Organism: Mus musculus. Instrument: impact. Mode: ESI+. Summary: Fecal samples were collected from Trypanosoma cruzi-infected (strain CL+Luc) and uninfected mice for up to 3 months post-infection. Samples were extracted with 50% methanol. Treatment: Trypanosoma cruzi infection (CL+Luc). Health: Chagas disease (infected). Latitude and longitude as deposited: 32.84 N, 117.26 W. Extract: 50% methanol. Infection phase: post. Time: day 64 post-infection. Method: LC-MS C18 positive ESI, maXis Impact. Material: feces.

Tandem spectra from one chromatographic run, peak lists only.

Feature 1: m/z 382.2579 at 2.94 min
86.1012 / 1715 | 110.0760 / 10000 | 120.0844 / 470 | 136.0793 / 1141 | 138.0707 / 701 | 147.1160 / 454 | 159.0963 / 938 | 165.0577 / 449 | 173.1319 / 912 | 178.1373 / 5493 | 179.1398 / 594 | 182.0851 / 786 | 206.1318 / 548 | 215.1429 / 634 | 223.1122 / 487 | 223.1592 / 7373 | 224.1609 / 649 | 251.1533 / 1439

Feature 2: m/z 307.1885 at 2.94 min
70.0706 / 10000 | 84.0485 / 876 | 84.0857 / 1395 | 86.1009 / 1998 | 110.0754 / 3374 | 112.0915 / 7886 | 120.0845 / 1385 | 129.1060 / 886 | 130.0700 / 969 | 130.0907 / 1257 | 136.0791 / 905 | 137.0639 / 2991 | 146.0313 / 1543 | 156.0794 / 905 | 162.0590 / 1126 | 175.1229 / 985 | 203.0377 / 1498 | 221.0473 / 1777

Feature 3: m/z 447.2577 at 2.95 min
72.0859 / 2261 | 86.1013 / 10000 | 120.0847 / 2343 | 132.1062 / 1805 | 136.0797 / 3521 | 147.1167 / 1786 | 185.1687 / 3743 | 187.1135 / 1979 | 189.0913 / 2435 | 199.1848 / 2537 | 201.0903 / 2969 | 201.1269 / 4526 | 215.1060 / 3057 | 215.1429 / 2585 | 216.1029 / 1882 | 217.0854 / 1724 | 233.1151 / 1704 | 251.1422 / 2527

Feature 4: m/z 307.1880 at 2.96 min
70.0710 / 10000 | 84.0854 / 1985 | 86.1017 / 2019 | 110.0756 / 3391 | 112.0915 / 6328 | 120.0846 / 1602 | 129.1055 / 1376 | 130.0902 / 1198 | 136.0808 / 1116 | 137.0638 / 3999 | 144.0859 / 579 | 146.0647 / 587 | 147.1169 / 904 | 158.0964 / 599 | 162.0584 / 873 | 175.1255 / 782 | 203.0398 / 1561 | 221.0482 / 870

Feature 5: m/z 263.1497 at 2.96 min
70.0709 / 427 | 72.0865 / 194 | 84.0855 / 318 | 86.1007 / 240 | 91.0582 / 241 | 93.0743 / 147 | 103.0586 / 1051 | 110.0759 / 574 | 116.0746 / 2130 | 120.0849 / 10000 | 121.0887 / 706 | 130.0694 / 412 | 130.0908 / 393 | 147.1161 / 312 | 156.0805 / 152 | 158.0986 / 141 | 170.1011 / 133 | 175.0881 / 234

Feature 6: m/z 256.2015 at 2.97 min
84.0864 / 433 | 86.1012 / 244 | 94.0710 / 474 | 96.0851 / 733 | 107.0904 / 240 | 108.0854 / 589 | 109.0939 / 208 | 110.1005 / 313 | 120.0841 / 754 | 122.0996 / 365 | 124.1154 / 406 | 192.1785 / 342 | 198.1541 / 266 | 218.1548 / 278 | 220.1726 / 5996 | 221.1763 / 824 | 238.1837 / 10000 | 239.1870 / 1100

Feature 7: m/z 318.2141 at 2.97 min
72.0858 / 1517 | 84.0847 / 1106 | 86.1014 / 4404 | 87.0603 / 695 | 102.0954 / 3767 | 110.0754 / 2284 | 114.0942 / 1512 | 120.0852 / 809 | 123.1214 / 1431 | 128.1101 / 872 | 129.1075 / 1068 | 130.0918 / 929 | 147.1160 / 838 | 159.1168 / 10000 | 170.0659 / 948 | 173.1322 / 4719 | 277.1301 / 1128 | 316.2162 / 895

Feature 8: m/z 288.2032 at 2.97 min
70.0704 / 180 | 72.0862 / 2825 | 84.0856 / 335 | 86.1013 / 2374 | 87.1055 / 165 | 110.0753 / 406 | 120.0842 / 306 | 129.1063 / 10000 | 130.1093 / 609 | 132.1057 / 837 | 136.0797 / 187 | 143.1221 / 997 | 147.1171 / 263 | 157.1005 / 258 | 158.1031 / 169 | 159.0956 / 204 | 166.0552 / 374 | 170.0989 / 324

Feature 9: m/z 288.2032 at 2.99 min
72.0863 / 3779 | 84.0849 / 356 | 86.1011 / 2549 | 110.0753 / 706 | 116.0771 / 346 | 120.0861 / 506 | 129.1063 / 10000 | 130.0923 / 403 | 130.1087 / 651 | 130.1267 / 363 | 132.0847 / 338 | 132.1057 / 961 | 143.1219 / 1087 | 147.1176 / 328 | 157.0994 / 304 | 166.0531 / 385 | 170.0990 / 621 | 180.0868 / 308

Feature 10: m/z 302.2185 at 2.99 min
72.0862 / 4890 | 84.0863 / 1010 | 86.1014 / 4971 | 110.0764 / 1699 | 120.0842 / 1783 | 129.1065 / 663 | 130.0909 / 731 | 143.1223 / 10000 | 147.1164 / 640 | 157.1382 / 1740 | 158.1020 / 580 | 171.1146 / 834 | 175.1227 / 674 | 195.0947 / 3982 | 196.0993 / 527 | 231.1740 / 517 | 285.1257 / 1105 | 286.1304 / 525

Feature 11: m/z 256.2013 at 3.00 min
84.0859 / 839 | 86.1008 / 369 | 96.0856 / 458 | 105.0728 / 331 | 107.0907 / 384 | 108.0856 / 489 | 110.0761 / 562 | 120.0848 / 1615 | 122.1009 / 333 | 124.1145 / 353 | 129.1041 / 276 | 130.0892 / 430 | 147.1176 / 395 | 192.1778 / 280 | 220.1735 / 5778 | 221.1777 / 642 | 238.1837 / 10000 | 239.1875 / 1306

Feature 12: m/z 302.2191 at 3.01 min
70.0709 / 1180 | 72.0862 / 7104 | 84.0860 / 1680 | 86.1016 / 10000 | 110.0752 / 2269 | 118.0907 / 1276 | 120.0854 / 3228 | 129.1068 / 1333 | 130.0910 / 1775 | 132.1054 / 4558 | 143.1223 / 7056 | 144.1059 / 1282 | 147.1169 / 1116 | 156.0809 / 823 | 157.1373 / 3174 | 175.1219 / 969 | 195.0949 / 3840 | 203.1431 / 1449

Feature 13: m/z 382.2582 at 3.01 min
70.0717 / 384 | 86.1015 / 1147 | 93.0488 / 386 | 110.0758 / 10000 | 111.0786 / 527 | 120.0846 / 752 | 129.1058 / 436 | 136.0802 / 1305 | 138.0703 / 538 | 146.0641 / 766 | 165.0589 / 365 | 173.1326 / 1902 | 178.1373 / 2686 | 192.0686 / 375 | 206.1310 / 429 | 223.1591 / 5239 | 224.1615 / 494 | 251.1537 / 1793

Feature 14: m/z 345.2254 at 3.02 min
72.0861 / 4304 | 84.0855 / 1605 | 86.1014 / 4749 | 110.0755 / 1566 | 120.0844 / 1448 | 127.0904 / 1611 | 129.1067 / 2262 | 132.1062 / 1707 | 141.1066 / 3301 | 142.0900 / 2690 | 166.0902 / 3376 | 169.1013 / 4302 | 186.1267 / 1514 | 187.1116 / 10000 | 200.1429 / 1508 | 201.1286 / 2104 | 212.0954 / 4380 | 229.1212 / 3000

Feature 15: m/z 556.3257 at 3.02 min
70.0698 / 930 | 86.1010 / 751 | 133.0655 / 950 | 136.0786 / 684 | 143.1219 / 834 | 155.1219 / 793 | 171.1170 / 1438 | 183.1169 / 1099 | 200.1426 / 10000 | 201.1445 / 1158 | 213.0918 / 1236 | 215.1428 / 2598 | 228.1376 / 6069 | 229.1424 / 728 | 230.1171 / 8906 | 231.1186 / 1075 | 327.2070 / 1329 | 329.1836 / 685

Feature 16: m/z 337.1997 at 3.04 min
70.0709 / 10000 | 84.0859 / 1517 | 86.1013 / 4292 | 110.0759 / 2847 | 112.0916 / 6587 | 120.0854 / 4480 | 129.1068 / 1814 | 130.0900 / 1109 | 146.0634 / 1180 | 162.1071 / 1473 | 167.0733 / 2603 | 175.1208 / 1165 | 188.0839 / 1180 | 274.1941 / 1470 | 289.2057 / 6836 | 290.2005 / 1355 | 322.1436 / 5576 | 335.2118 / 2333

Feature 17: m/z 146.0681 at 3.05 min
75.0296 / 444 | 77.0436 / 304 | 84.0492 / 194 | 91.0588 / 1398 | 95.0536 / 393 | 101.0427 / 381 | 103.0601 / 188 | 105.0496 / 691 | 117.0617 / 1105 | 118.0688 / 643 | 119.0535 / 317 | 127.0478 / 182 | 128.0531 / 10000 | 129.0499 / 2537 | 130.0449 / 321 | 146.0641 / 4482

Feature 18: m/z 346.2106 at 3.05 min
72.0858 / 3645 | 86.1014 / 7012 | 110.0750 / 2605 | 120.0854 / 2583 | 127.0907 / 1514 | 129.1072 / 1677 | 130.0905 / 1685 | 132.1060 / 3267 | 141.1062 / 3079 | 142.0910 / 3333 | 155.1208 / 1556 | 156.1079 / 1938 | 166.0915 / 2605 | 169.1006 / 2252 | 187.1116 / 9463 | 201.1273 / 10000 | 212.0959 / 2190 | 247.1321 / 2164

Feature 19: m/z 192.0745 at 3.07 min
91.0589 / 273 | 104.0540 / 121 | 117.0613 / 136 | 118.0692 / 716 | 128.0535 / 5259 | 129.0540 / 485 | 132.0485 / 1097 | 146.0639 / 10000 | 147.0673 / 761

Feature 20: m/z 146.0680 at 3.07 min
75.0271 / 240 | 77.0441 / 130 | 90.0508 / 158 | 91.0592 / 1770 | 92.0641 / 116 | 95.0524 / 263 | 101.0426 / 297 | 103.0578 / 245 | 105.0489 / 760 | 117.0611 / 771 | 118.0688 / 835 | 119.0534 / 262 | 128.0537 / 10000 | 129.0502 / 2783 | 130.0467 / 568 | 132.0504 / 101

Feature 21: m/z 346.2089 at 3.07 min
72.0854 / 5122 | 84.0860 / 3247 | 86.1020 / 7319 | 110.0758 / 3069 | 120.0846 / 4204 | 132.1052 / 4031 | 141.1047 / 3376 | 142.0910 / 3945 | 155.1215 / 5332 | 158.1031 / 3303 | 169.1003 / 2979 | 187.1114 / 7349 | 201.1279 / 10000 | 203.1246 / 2874 | 204.1763 / 2986 | 212.0949 / 3394 | 247.1320 / 3450 | 267.2104 / 2878

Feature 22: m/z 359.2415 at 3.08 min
72.0859 / 7031 | 84.0508 / 3311 | 86.1013 / 8364 | 102.0601 / 2371 | 110.0748 / 2700 | 117.1057 / 4956 | 120.0851 / 3538 | 132.1061 / 7207 | 146.0655 / 2576 | 178.0547 / 2625 | 183.1178 / 3931 | 194.0851 / 2159 | 197.1318 / 7939 | 201.1281 / 3240 | 228.1386 / 2186 | 229.1214 / 2177 | 242.1539 / 10000 | 243.1374 / 5801

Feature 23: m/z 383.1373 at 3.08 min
86.1010 / 106 | 110.0757 / 350 | 120.0852 / 146 | 128.0538 / 229 | 136.0810 / 109 | 146.0641 / 10000 | 147.0670 / 986 | 174.0585 / 2438 | 175.0621 / 242 | 192.0692 / 3989 | 193.0722 / 435

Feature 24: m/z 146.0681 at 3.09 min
75.0286 / 260 | 77.0439 / 323 | 90.0503 / 110 | 91.0589 / 1729 | 95.0538 / 257 | 101.0428 / 374 | 102.0451 / 105 | 103.0576 / 189 | 105.0486 / 699 | 117.0620 / 825 | 118.0688 / 670 | 119.0528 / 375 | 127.0451 / 118 | 128.0535 / 10000 | 129.0499 / 3115 | 130.0460 / 627

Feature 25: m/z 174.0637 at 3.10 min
91.0588 / 605 | 101.0443 / 213 | 103.0578 / 124 | 104.0540 / 817 | 105.0477 / 357 | 117.0611 / 290 | 118.0683 / 763 | 119.0540 / 125 | 128.0536 / 10000 | 129.0507 / 1124 | 130.0456 / 136 | 132.0485 / 3215 | 133.0513 / 299 | 146.0641 / 6733 | 147.0684 / 510

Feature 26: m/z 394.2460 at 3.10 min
70.0710 / 2969 | 72.0863 / 2094 | 86.1016 / 9575 | 110.0756 / 1242 | 120.0847 / 3945 | 130.0904 / 933 | 136.0792 / 3054 | 146.0647 / 1531 | 159.0953 / 1223 | 165.0580 / 1285 | 167.0862 / 1466 | 181.1011 / 961 | 182.0842 / 1998 | 183.1535 / 833 | 185.1690 / 5884 | 266.0378 / 873 | 279.1367 / 10000 | 280.1408 / 1018

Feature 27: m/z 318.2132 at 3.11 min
70.0706 / 1730 | 72.0867 / 1700 | 84.0863 / 4329 | 86.1013 / 3936 | 110.0744 / 2537 | 113.0752 / 8188 | 118.0739 / 3586 | 120.0845 / 10000 | 129.1067 / 2229 | 130.0909 / 3713 | 132.1064 / 2234 | 146.0643 / 1875 | 147.1175 / 4155 | 161.0774 / 1683 | 169.1387 / 1747 | 204.1382 / 1591 | 244.1690 / 2240 | 266.0356 / 1991

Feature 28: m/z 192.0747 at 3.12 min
91.0591 / 247 | 104.0540 / 223 | 118.0693 / 553 | 128.0536 / 5073 | 129.0539 / 493 | 132.0485 / 1926 | 133.0515 / 120 | 146.0640 / 10000 | 147.0674 / 682

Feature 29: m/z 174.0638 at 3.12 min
91.0590 / 961 | 95.0542 / 221 | 104.0540 / 894 | 105.0490 / 398 | 117.0603 / 207 | 118.0698 / 849 | 128.0535 / 10000 | 129.0511 / 1276 | 130.0469 / 142 | 132.0482 / 3877 | 133.0522 / 187 | 146.0641 / 7661 | 147.0675 / 739

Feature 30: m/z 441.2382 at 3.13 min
120.0850 / 5938 | 162.0950 / 926 | 198.0946 / 3538 | 202.0896 / 1187 | 210.1148 / 1049 | 212.1306 / 936 | 228.1049 / 1527 | 230.1209 / 2133 | 246.1154 / 2216 | 264.1261 / 7686 | 265.1295 / 1130 | 279.1736 / 1782 | 311.1784 / 1404 | 357.1834 / 10000 | 358.1862 / 2067 | 387.1943 / 1874 | 405.2048 / 5220 | 406.2081 / 1234

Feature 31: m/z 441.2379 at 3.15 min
120.0850 / 6318 | 132.0845 / 1063 | 171.0842 / 1033 | 198.0947 / 3982 | 202.0905 / 1170 | 210.1147 / 1059 | 212.1305 / 1025 | 228.1051 / 1544 | 230.1208 / 1976 | 246.1158 / 2461 | 264.1263 / 7617 | 265.1295 / 1154 | 279.1729 / 1447 | 311.1775 / 1696 | 357.1837 / 10000 | 358.1860 / 2389 | 387.1947 / 1514 | 405.2035 / 4050

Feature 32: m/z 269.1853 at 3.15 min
95.0891 / 3835 | 105.0741 / 4980 | 107.0895 / 7446 | 109.1064 / 3455 | 119.0894 / 3325 | 120.0842 / 3501 | 133.1053 / 10000 | 135.0842 / 5195 | 145.1046 / 3711 | 147.1207 / 4031 | 149.1003 / 2959 | 151.1148 / 2925 | 159.1210 / 3762 | 161.1365 / 3220 | 173.1352 / 3154 | 179.1096 / 6460 | 191.1461 / 3999 | 193.1238 / 3645

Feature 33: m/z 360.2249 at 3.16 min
70.0693 / 2296 | 72.0849 / 3142 | 84.0491 / 3018 | 84.0857 / 2240 | 86.1012 / 10000 | 102.0591 / 3752 | 110.0752 / 4968 | 120.0854 / 8921 | 129.1055 / 2776 | 132.1061 / 5581 | 136.0800 / 2700 | 143.1218 / 2646 | 183.1156 / 2185 | 185.1699 / 2874 | 197.1326 / 5044 | 201.1270 / 5093 | 243.1370 / 5361 | 247.1134 / 4941

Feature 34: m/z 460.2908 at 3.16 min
86.1016 / 5161 | 101.0755 / 1742 | 120.0849 / 1556 | 129.1074 / 1187 | 130.0546 / 2054 | 132.1047 / 1442 | 136.0797 / 1388 | 147.0807 / 4661 | 173.1324 / 10000 | 197.1330 / 1980 | 201.1265 / 4834 | 203.1070 / 2092 | 215.1425 / 1796 | 229.1222 / 1415 | 231.1025 / 1642 | 242.1538 / 2209 | 243.1383 / 1641 | 260.1630 / 2260

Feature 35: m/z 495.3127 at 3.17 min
100.0801 / 1381 | 112.1164 / 2369 | 129.1430 / 1606 | 155.1219 / 3636 | 213.0944 / 774 | 225.0943 / 2436 | 229.2052 / 920 | 253.0889 / 1146 | 271.0992 / 1013 | 350.1772 / 1778 | 421.2145 / 3756 | 422.2171 / 1168 | 452.2562 / 3117 | 453.2600 / 1103 | 466.2716 / 10000 | 467.2750 / 3738 | 478.2720 / 4383 | 479.2753 / 1555

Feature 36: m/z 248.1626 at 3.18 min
84.0857 / 1309 | 91.0590 / 857 | 107.0536 / 1257 | 112.1162 / 2207 | 113.0752 / 1177 | 119.0530 / 680 | 120.0613 / 1068 | 129.1432 / 468 | 131.0534 / 1018 | 155.1218 / 6084 | 156.1253 / 493 | 179.0886 / 624 | 182.0761 / 784 | 207.0835 / 536 | 210.0709 / 1389 | 211.0765 / 523 | 225.0945 / 10000 | 226.0973 / 1412

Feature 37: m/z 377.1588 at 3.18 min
84.0862 / 262 | 86.1011 / 285 | 110.0758 / 676 | 120.0854 / 814 | 129.1057 / 468 | 130.0897 / 334 | 136.0783 / 201 | 147.1177 / 265 | 166.0907 / 241 | 172.0903 / 1497 | 187.1121 / 191 | 198.0723 / 293 | 200.0839 / 396 | 216.0796 / 894 | 217.0831 / 254 | 243.0907 / 10000 | 244.0937 / 1371 | 359.1382 / 480

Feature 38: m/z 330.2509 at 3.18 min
72.0862 / 3706 | 86.1010 / 10000 | 110.0752 / 2003 | 120.0846 / 1085 | 136.0791 / 1000 | 151.0553 / 1218 | 155.1218 / 1710 | 185.1689 / 7061 | 201.1286 / 876 | 213.1626 / 890 | 215.1429 / 1212 | 225.0947 / 4932 | 226.0978 / 1328 | 229.1581 / 1116 | 229.2060 / 1232 | 231.1729 / 2015 | 248.1545 / 2117 | 268.1322 / 2769

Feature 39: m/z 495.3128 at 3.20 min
100.0802 / 1396 | 112.1164 / 2436 | 129.1429 / 1568 | 155.1219 / 3678 | 225.0943 / 2619 | 229.2056 / 943 | 253.0893 / 1189 | 271.0996 / 1009 | 324.1623 / 767 | 350.1773 / 1711 | 421.2146 / 3918 | 422.2182 / 1197 | 452.2566 / 3047 | 453.2599 / 1076 | 466.2720 / 10000 | 467.2754 / 3424 | 478.2723 / 4519 | 479.2748 / 1517

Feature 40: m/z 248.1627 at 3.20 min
84.0858 / 1465 | 91.0590 / 994 | 103.0584 / 637 | 107.0535 / 1088 | 112.1164 / 2225 | 113.0751 / 1389 | 119.0532 / 743 | 120.0607 / 998 | 131.0536 / 1129 | 155.1218 / 6172 | 179.0895 / 782 | 182.0760 / 859 | 197.0998 / 555 | 207.0845 / 645 | 210.0711 / 1527 | 211.0766 / 602 | 225.0943 / 10000 | 226.0975 / 1438

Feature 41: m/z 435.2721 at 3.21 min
70.0708 / 2629 | 72.0859 / 2700 | 84.0860 / 2134 | 86.1015 / 8218 | 120.0840 / 2030 | 129.1059 / 3652 | 147.1170 / 2810 | 185.1689 / 10000 | 199.1115 / 9204 | 204.1376 / 6470 | 215.1431 / 3093 | 227.1063 / 9751 | 301.1550 / 3547 | 318.1799 / 6416 | 329.1859 / 4497 | 329.6867 / 2224 | 340.1882 / 2340 | 431.2642 / 3091

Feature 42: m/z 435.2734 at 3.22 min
70.0705 / 3301 | 72.0866 / 2443 | 84.0857 / 1824 | 86.1012 / 9404 | 120.0848 / 1584 | 129.1065 / 3596 | 130.0902 / 1796 | 147.1167 / 2410 | 185.1688 / 9277 | 199.1116 / 8809 | 204.1373 / 6899 | 215.1418 / 2715 | 227.1064 / 10000 | 283.1428 / 1910 | 301.1535 / 3721 | 318.1798 / 5356 | 329.1847 / 3691 | 431.2643 / 2817

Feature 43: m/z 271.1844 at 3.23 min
84.0851 / 1361 | 107.0536 / 10000 | 108.0564 / 668 | 112.1164 / 4373 | 113.0753 / 1092 | 121.0683 / 662 | 129.1428 / 765 | 134.0762 / 534 | 135.0485 / 1898 | 148.0550 / 561 | 150.0713 / 5884 | 151.0779 / 989 | 155.1221 / 5020 | 156.1244 / 454 | 163.0789 / 2411 | 165.0950 / 2487 | 191.0739 / 4739 | 206.1204 / 1351

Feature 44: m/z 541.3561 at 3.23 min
112.1161 / 1273 | 129.1433 / 2238 | 136.0799 / 826 | 151.0790 / 974 | 191.0738 / 10000 | 192.0776 / 1534 | 206.1206 / 2086 | 222.1150 / 950 | 248.1307 / 1480 | 277.1939 / 1416 | 294.2207 / 1107 | 319.2053 / 1127 | 360.2297 / 953 | 362.2467 / 1338 | 377.2569 / 4636 | 378.2612 / 1084 | 458.2665 / 3002 | 459.2674 / 1244

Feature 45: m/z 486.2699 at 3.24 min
70.0716 / 2900 | 86.1009 / 6831 | 134.0639 / 3481 | 136.0803 / 8677 | 165.0593 / 3555 | 173.1333 / 2927 | 177.1057 / 4458 | 195.0802 / 4246 | 201.1263 / 4626 | 221.0950 / 5244 | 229.1577 / 3733 | 257.1172 / 3391 | 267.1002 / 3318 | 289.1430 / 10000 | 317.1382 / 2759 | 342.1677 / 4854 | 374.1931 / 3755 | 392.2066 / 3027

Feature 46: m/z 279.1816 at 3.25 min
69.0755 / 806 | 84.0862 / 157 | 86.1015 / 10000 | 87.1040 / 357 | 103.0598 / 380 | 107.0527 / 219 | 110.0761 / 138 | 120.0848 / 6147 | 121.0880 / 358 | 131.0528 / 232 | 146.0642 / 147 | 149.0626 / 130 | 163.0795 / 200 | 166.0899 / 1011 | 167.0846 / 128 | 167.1105 / 128 | 191.0737 / 585 | 192.0758 / 185

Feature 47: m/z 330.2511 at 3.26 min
72.0863 / 9175 | 73.0897 / 432 | 84.0853 / 377 | 86.1011 / 2812 | 107.0529 / 307 | 110.0766 / 686 | 120.0847 / 469 | 129.1071 / 291 | 132.1059 / 1261 | 136.0796 / 754 | 143.1224 / 297 | 147.1151 / 281 | 171.1529 / 10000 | 172.1546 / 572 | 173.1320 / 838 | 185.1685 / 854 | 199.1479 / 1440 | 231.1733 / 2354

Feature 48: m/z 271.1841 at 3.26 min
84.0854 / 2013 | 107.0535 / 10000 | 108.0577 / 917 | 110.0759 / 694 | 112.1161 / 4829 | 113.0753 / 1088 | 120.0857 / 838 | 121.0682 / 714 | 129.1428 / 860 | 133.0689 / 687 | 135.0477 / 1455 | 150.0714 / 5068 | 151.0759 / 977 | 155.1220 / 4705 | 163.0784 / 1854 | 165.0943 / 1895 | 191.0734 / 4690 | 206.1216 / 1144

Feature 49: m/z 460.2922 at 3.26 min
86.1013 / 7773 | 120.0850 / 3352 | 130.0903 / 10000 | 136.0791 / 5381 | 147.1172 / 2930 | 173.0953 / 5015 | 173.1323 / 4202 | 175.1128 / 4067 | 187.1472 / 6318 | 197.1316 / 4170 | 201.1262 / 3025 | 206.1212 / 6499 | 215.1424 / 4370 | 244.1330 / 3086 | 247.1130 / 2673 | 248.1635 / 4546 | 268.1653 / 3171 | 458.2617 / 2671

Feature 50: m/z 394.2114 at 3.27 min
70.0709 / 3401 | 86.1014 / 4775 | 102.0587 / 3049 | 104.0582 / 2136 | 110.0754 / 2433 | 120.0849 / 10000 | 129.1072 / 2131 | 136.0801 / 9678 | 147.1156 / 2483 | 166.0917 / 6514 | 188.0784 / 3635 | 197.1310 / 2651 | 201.1261 / 5068 | 229.1582 / 6538 | 231.1157 / 2646 | 233.0972 / 3518 | 243.1382 / 3545 | 277.1210 / 4272

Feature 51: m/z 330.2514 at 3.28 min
70.0707 / 653 | 72.0862 / 6377 | 84.0839 / 668 | 86.1013 / 8130 | 110.0744 / 1818 | 120.0857 / 3672 | 121.0697 / 767 | 128.1125 / 1526 | 129.1065 / 927 | 130.0889 / 879 | 132.1048 / 1183 | 136.0785 / 611 | 147.1157 / 1068 | 171.1528 / 4771 | 173.1319 / 10000 | 174.1341 / 692 | 199.1454 / 851 | 231.1736 / 635

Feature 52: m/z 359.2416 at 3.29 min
70.0707 / 721 | 84.0862 / 764 | 86.1013 / 6255 | 87.0597 / 777 | 98.0280 / 876 | 110.0760 / 877 | 120.0854 / 1130 | 130.0896 / 690 | 132.1055 / 1543 | 138.0959 / 1099 | 141.1065 / 4539 | 155.1219 / 7974 | 166.0890 / 1037 | 171.1162 / 693 | 183.1165 / 4211 | 200.1432 / 10000 | 201.1445 / 822 | 229.1588 / 1364

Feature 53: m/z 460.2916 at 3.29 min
70.0712 / 2644 | 72.0855 / 1862 | 86.1010 / 7227 | 110.0756 / 2386 | 120.0861 / 4670 | 129.1062 / 2081 | 130.0897 / 2218 | 136.0794 / 10000 | 147.1168 / 1975 | 173.1330 / 6279 | 185.1684 / 2244 | 187.1483 / 2023 | 197.1316 / 1913 | 206.1218 / 3784 | 229.1560 / 2026 | 247.1148 / 7192 | 249.1625 / 1747 | 323.0928 / 2703

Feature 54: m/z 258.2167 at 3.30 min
70.0714 / 220 | 81.0744 / 320 | 84.0838 / 130 | 95.0906 / 429 | 109.1047 / 155 | 120.0844 / 133 | 121.1065 / 173 | 123.0846 / 135 | 123.1202 / 162 | 140.1119 / 175 | 194.1956 / 137 | 212.1679 / 145 | 222.1886 / 3564 | 223.1922 / 396 | 225.0936 / 162 | 240.1990 / 10000 | 241.2026 / 1277 | 242.2065 / 184

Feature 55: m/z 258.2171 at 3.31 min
70.0712 / 276 | 81.0753 / 426 | 84.0862 / 207 | 95.0900 / 401 | 107.0915 / 137 | 109.1067 / 186 | 110.0759 / 188 | 120.0858 / 171 | 121.1055 / 147 | 147.1186 / 179 | 155.1210 / 136 | 222.1886 / 3777 | 223.1927 / 449 | 225.0947 / 137 | 238.1839 / 161 | 240.1987 / 10000 | 241.2021 / 1164 | 251.0740 / 160

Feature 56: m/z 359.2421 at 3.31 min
70.0709 / 1927 | 86.1011 / 10000 | 87.0611 / 1285 | 110.0755 / 1958 | 113.1111 / 1247 | 120.0866 / 2097 | 132.1063 / 2266 | 141.1073 / 6211 | 155.1221 / 7461 | 166.0904 / 3271 | 182.0866 / 1396 | 183.1161 / 3711 | 187.1102 / 1760 | 200.1427 / 6924 | 201.1273 / 1919 | 212.0959 / 2913 | 229.1232 / 1572 | 229.1522 / 1342

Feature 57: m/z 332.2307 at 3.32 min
72.0859 / 549 | 86.1011 / 5229 | 110.0759 / 755 | 120.0850 / 1792 | 121.0679 / 773 | 123.0480 / 311 | 128.1117 / 1387 | 129.1073 / 352 | 130.0882 / 409 | 132.1060 / 660 | 136.0797 / 385 | 149.0628 / 419 | 159.0948 / 316 | 171.1529 / 440 | 173.1323 / 10000 | 174.1352 / 581 | 201.1252 / 298 | 219.1371 / 453

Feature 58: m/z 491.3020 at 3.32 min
70.0703 / 1984 | 86.1010 / 4873 | 112.1157 / 2081 | 120.0849 / 3054 | 129.1433 / 2140 | 136.0805 / 2360 | 155.1211 / 6006 | 229.2064 / 4082 | 244.0977 / 1716 | 251.0742 / 3616 | 265.0889 / 10000 | 266.0920 / 1648 | 279.1366 / 8872 | 346.1288 / 1829 | 421.2148 / 2266 | 452.2578 / 1887 | 466.2721 / 5503 | 478.2703 / 2329

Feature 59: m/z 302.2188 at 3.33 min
69.0753 / 276 | 70.0706 / 188 | 75.0601 / 186 | 84.0853 / 464 | 86.1012 / 10000 | 87.1042 / 505 | 103.0603 / 208 | 107.0531 / 531 | 110.0741 / 249 | 120.0849 / 1403 | 129.1063 / 875 | 132.1059 / 1901 | 143.1219 / 7988 | 144.1246 / 566 | 171.1170 / 537 | 189.1272 / 768 | 206.1196 / 277 | 218.1562 / 285

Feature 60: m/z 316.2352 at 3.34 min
69.0766 / 525 | 86.1015 / 10000 | 110.0754 / 1449 | 116.0728 / 465 | 120.0854 / 1292 | 132.1064 / 961 | 144.0848 / 495 | 146.0641 / 1604 | 157.1372 / 6968 | 158.1213 / 552 | 158.1387 / 491 | 159.0941 / 573 | 175.1250 / 637 | 185.1317 / 680 | 188.0750 / 4192 | 205.1015 / 431 | 269.1111 / 609 | 287.1200 / 609

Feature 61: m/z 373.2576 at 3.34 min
83.0660 / 1367 | 84.0496 / 2588 | 86.1015 / 10000 | 101.0757 / 1672 | 120.0856 / 1533 | 129.0703 / 3169 | 132.1061 / 2957 | 141.0696 / 1941 | 152.1110 / 1958 | 169.1382 / 1924 | 196.1475 / 9126 | 197.1311 / 8560 | 214.1586 / 3579 | 224.1431 / 1793 | 242.1531 / 3091 | 243.1385 / 2070 | 245.1901 / 1244 | 355.2381 / 1348

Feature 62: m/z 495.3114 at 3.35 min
86.1012 / 1389 | 112.1165 / 1121 | 120.0853 / 1788 | 129.1427 / 1294 | 136.0795 / 1355 | 155.1216 / 3024 | 229.1582 / 2373 | 229.2045 / 2030 | 251.0728 / 2061 | 265.0894 / 7171 | 266.0936 / 1222 | 421.2162 / 1150 | 452.2593 / 1134 | 464.2566 / 1144 | 466.2702 / 2951 | 467.2735 / 1252 | 478.2724 / 1697 | 493.2827 / 10000

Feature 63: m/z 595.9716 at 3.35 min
86.1013 / 4263 | 120.0851 / 5884 | 136.0791 / 3909 | 166.0907 / 3679 | 177.1057 / 2178 | 195.0797 / 3721 | 201.1279 / 2067 | 221.0955 / 3289 | 229.1557 / 1962 | 245.1544 / 1979 | 257.1173 / 3782 | 267.1001 / 2793 | 272.0906 / 2512 | 289.1427 / 10000 | 317.1380 / 2908 | 342.1675 / 6401 | 374.1952 / 7749 | 392.2042 / 4385

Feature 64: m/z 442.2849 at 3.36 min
72.0861 / 397 | 107.0535 / 898 | 112.1162 / 181 | 149.0636 / 402 | 205.1371 / 1754 | 206.1211 / 10000 | 207.1243 / 1342 | 220.1364 / 757 | 221.1397 / 118 | 223.1471 / 514 | 276.2101 / 1471 | 277.1946 / 1774 | 278.1977 / 344 | 294.2204 / 1331 | 295.2234 / 237 | 424.2614 / 120 | 425.2458 / 1104 | 426.2493 / 315

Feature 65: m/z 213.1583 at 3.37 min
79.0598 / 1794 | 80.0634 / 224 | 81.0744 / 468 | 83.0547 / 526 | 91.0583 / 1064 | 93.0745 / 3003 | 95.0523 / 292 | 97.0692 / 609 | 105.0491 / 687 | 105.0755 / 415 | 107.0897 / 2262 | 131.0904 / 285 | 133.1065 / 1121 | 135.1208 / 10000 | 136.1237 / 854 | 139.0788 / 251 | 149.1359 / 554 | 177.1311 / 285

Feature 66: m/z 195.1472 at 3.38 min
79.0585 / 2346 | 81.0748 / 558 | 83.0538 / 1064 | 91.0585 / 1865 | 93.0748 / 3281 | 94.0814 / 487 | 95.0550 / 776 | 105.0480 / 897 | 105.0728 / 814 | 107.0540 / 1910 | 107.0906 / 2230 | 123.0874 / 609 | 133.1050 / 2808 | 135.0459 / 1353 | 135.1210 / 10000 | 136.1247 / 724 | 154.0799 / 609 | 161.0632 / 519

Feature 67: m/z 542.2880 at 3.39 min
86.1013 / 2971 | 184.0644 / 2334 | 187.1476 / 5269 | 200.0949 / 3652 | 218.1059 / 5171 | 221.1315 / 2700 | 236.1162 / 2993 | 251.1422 / 3491 | 265.1573 / 10000 | 269.1534 / 3125 | 279.1377 / 3567 | 279.1729 / 7788 | 293.1526 / 3792 | 295.1678 / 8521 | 313.1782 / 7373 | 331.1888 / 4236 | 458.2303 / 5342 | 488.2408 / 2347

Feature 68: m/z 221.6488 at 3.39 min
72.0863 / 293 | 77.0432 / 128 | 95.0535 / 179 | 100.0799 / 185 | 105.0488 / 336 | 107.0534 / 9087 | 108.0566 / 612 | 116.0538 / 787 | 121.0689 / 327 | 134.0639 / 1241 | 144.0486 / 1622 | 145.0520 / 149 | 148.0429 / 670 | 149.0635 / 223 | 162.0588 / 10000 | 163.0621 / 1003 | 206.1215 / 1814 | 207.1246 / 164

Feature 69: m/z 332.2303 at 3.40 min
70.0711 / 299 | 86.1013 / 4944 | 87.0599 / 554 | 87.1055 / 250 | 110.0743 / 407 | 112.0906 / 242 | 120.0854 / 716 | 128.1115 / 1202 | 132.1059 / 464 | 159.0948 / 188 | 172.0998 / 214 | 173.1320 / 10000 | 174.1338 / 760 | 175.0396 / 184 | 201.1283 / 447 | 207.0686 / 228 | 219.1370 / 338 | 245.1880 / 220

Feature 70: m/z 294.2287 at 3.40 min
72.0870 / 795 | 84.0716 / 370 | 84.0864 / 533 | 86.1003 / 624 | 107.0541 / 3972 | 108.0566 / 487 | 110.0755 / 1294 | 114.1050 / 354 | 120.0860 / 994 | 129.1072 / 358 | 131.1326 / 428 | 149.0638 / 1198 | 163.0922 / 1935 | 181.1002 / 3220 | 206.1217 / 10000 | 207.1218 / 1157 | 217.0521 / 1639 | 277.1933 / 944

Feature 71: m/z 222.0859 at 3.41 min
92.0550 / 117 | 107.0534 / 1030 | 116.0538 / 695 | 134.0643 / 1175 | 135.0668 / 109 | 144.0486 / 1718 | 145.0526 / 122 | 148.0435 / 592 | 162.0589 / 10000 | 163.0623 / 678 | 206.1210 / 235

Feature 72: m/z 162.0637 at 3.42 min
79.0601 / 135 | 89.0436 / 3700 | 90.0426 / 138 | 91.0575 / 148 | 92.0552 / 242 | 94.0704 / 455 | 105.0484 / 350 | 106.0686 / 166 | 107.0537 / 382 | 116.0538 / 10000 | 117.0584 / 829 | 120.0488 / 869 | 129.0491 / 264 | 133.0548 / 228 | 134.0643 / 1496 | 135.0662 / 167 | 144.0491 / 5319 | 145.0522 / 456

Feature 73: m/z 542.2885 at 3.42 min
86.1012 / 3416 | 166.0901 / 2056 | 184.0637 / 2142 | 187.1477 / 4717 | 200.0954 / 4121 | 218.1054 / 4812 | 221.1320 / 2808 | 236.1160 / 3687 | 251.1419 / 3408 | 265.1583 / 10000 | 269.1530 / 2690 | 279.1376 / 3679 | 279.1733 / 7407 | 293.1532 / 3850 | 295.1686 / 8008 | 313.1784 / 6660 | 331.1888 / 3892 | 458.2301 / 5381

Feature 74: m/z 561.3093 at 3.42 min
86.1019 / 2288 | 136.0795 / 4128 | 151.0904 / 1841 | 162.0590 / 1892 | 177.1063 / 3621 | 182.0853 / 1682 | 195.0796 / 4038 | 221.0955 / 4702 | 239.1056 / 1688 | 245.1525 / 2505 | 257.1163 / 2639 | 267.1016 / 3018 | 289.1430 / 10000 | 290.1454 / 1865 | 317.1390 / 2856 | 342.1689 / 5308 | 374.1947 / 6538 | 392.2060 / 3123
